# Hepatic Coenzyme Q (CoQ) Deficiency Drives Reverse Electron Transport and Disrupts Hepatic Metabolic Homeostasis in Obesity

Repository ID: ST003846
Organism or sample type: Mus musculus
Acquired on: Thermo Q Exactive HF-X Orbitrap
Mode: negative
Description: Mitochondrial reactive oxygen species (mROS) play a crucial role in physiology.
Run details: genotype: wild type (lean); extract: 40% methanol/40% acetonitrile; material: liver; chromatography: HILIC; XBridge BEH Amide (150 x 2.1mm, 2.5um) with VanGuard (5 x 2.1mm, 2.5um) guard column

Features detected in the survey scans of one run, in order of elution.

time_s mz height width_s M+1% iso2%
1149 212.800 3.4e4 37 - -
1149 336.776 2.9e4 48 - -
1149 94.964 2.9e4 23 - -
1149 206.950 2.4e4 11 - -
1149 201.855 2.2e4 47 - -
1149 332.660 2.2e4 27 - -
1149 358.822 1.8e4 40 - -
1151 138.965 2.5e4 53 - -
1151 227.794 2.1e4 51 - -
1153 162.960 1.7e5 139 - -
1153 221.801 1.4e5 59 - -
1153 159.887 3.6e4 50 - -
1153 182.940 1.9e4 37 - -
1153 203.854 1.8e4 43 - -
1153 197.093 1.8e4 111 - -
1153 268.925 1.6e4 70 - -
1153 182.922 1.6e4 26 - -
1153 138.946 1.5e4 61 - -
1154 225.796 8.7e4 59 - -
1154 179.919 8.0e4 69 - -
1154 294.904 4.8e4 103 - -
1154 157.989 4.4e4 104 - -
1154 251.839 2.5e4 43 - -
1154 270.850 2.3e4 56 - -
1154 240.876 2.2e4 77 - -
1154 216.924 2.1e4 38 - -
1156 182.922 1.5e4 38 - -
1157 223.799 1.6e5 60 - -
1158 228.932 1.5e5 121 - -
1158 115.077 7.1e4 114 - -
1158 181.917 3.1e4 17 - -
1158 268.852 2.5e4 52 - -
1158 334.897 2.4e4 94 - -
1158 94.998 2.4e4 14 - -
1158 162.104 1.6e4 91 - -
1164 204.913 2.8e4 117 - -
1166 180.942 2.4e4 14 - -
1166 214.833 2.1e4 129 - -
1167 176.844 4.2e4 18 - -
1167 164.978 3.2e4 132 - -
1167 180.840 2.3e4 12 - -
1167 156.945 2.1e4 13 - -
1169 244.906 1.7e4 111 - -
1170 150.938 4.2e4 143 - -
1171 178.841 2.0e4 19 - -
1173 178.843 3.6e4 19 - -
1173 169.878 2.9e4 16 - -
1173 148.907 2.9e4 92 - -
1173 160.912 1.7e4 19 - -
1174 167.878 2.6e4 19 - -
1174 94.997 2.1e4 22 - -
1176 90.971 9.1e4 151 - -
1176 146.909 6.5e4 203 - -
1176 114.936 5.1e4 95 - -
1177 116.935 2.1e4 111 - -
1185 136.863 1.3e5 9 - -
1185 198.966 8.3e4 161 - -
1185 262.908 5.5e4 117 - -
1185 310.935 2.5e4 156 - -
1186 156.943 5.9e4 42 - -
1193 270.943 5.8e4 337 - -
1193 286.912 4.2e4 170 - -
1193 114.936 3.6e4 6 - -
1193 190.931 3.6e4 98 - -
1194 94.997 1.7e4 11 - -
1197 94.998 1.7e4 16 - -
1208 256.903 2.3e4 113 - -
1208 298.913 1.8e4 101 - -
1210 136.863 1.4e5 24 - -
1210 208.935 1.2e5 88 - -
1210 204.971 1.1e5 119 - -
1210 222.915 7.6e4 122 - -
1210 210.932 4.2e4 79 - -
1210 168.949 3.4e4 141 - -
1210 232.941 3.0e4 108 - -
1210 328.879 2.9e4 107 - -
1210 140.987 1.7e4 22 - -
1224 126.905 2.7e4 59 - -
1224 78.967 1.5e4 53 - -
1232 136.863 1.1e5 11 - -
1232 198.954 8.4e4 124 - -
1236 238.946 1.8e4 111 - -
1241 136.863 1.2e5 8 - -
1244 264.926 6.2e4 115 - -
1244 304.918 5.9e4 102 - -
1244 370.890 2.4e4 54 - -
1263 146.966 4.6e4 59 - -
1270 182.922 1.9e4 29 - -
1282 126.905 1.8e4 9 - -
1284 181.917 2.4e4 13 - -
1284 140.987 1.9e4 32 - -
1284 180.942 1.7e4 21 - -
1291 217.060 1.9e4 20 - -
1299 156.991 9.2e4 54 - -
1300 181.917 3.6e4 19 - -
1304 180.943 3.2e4 20 - -
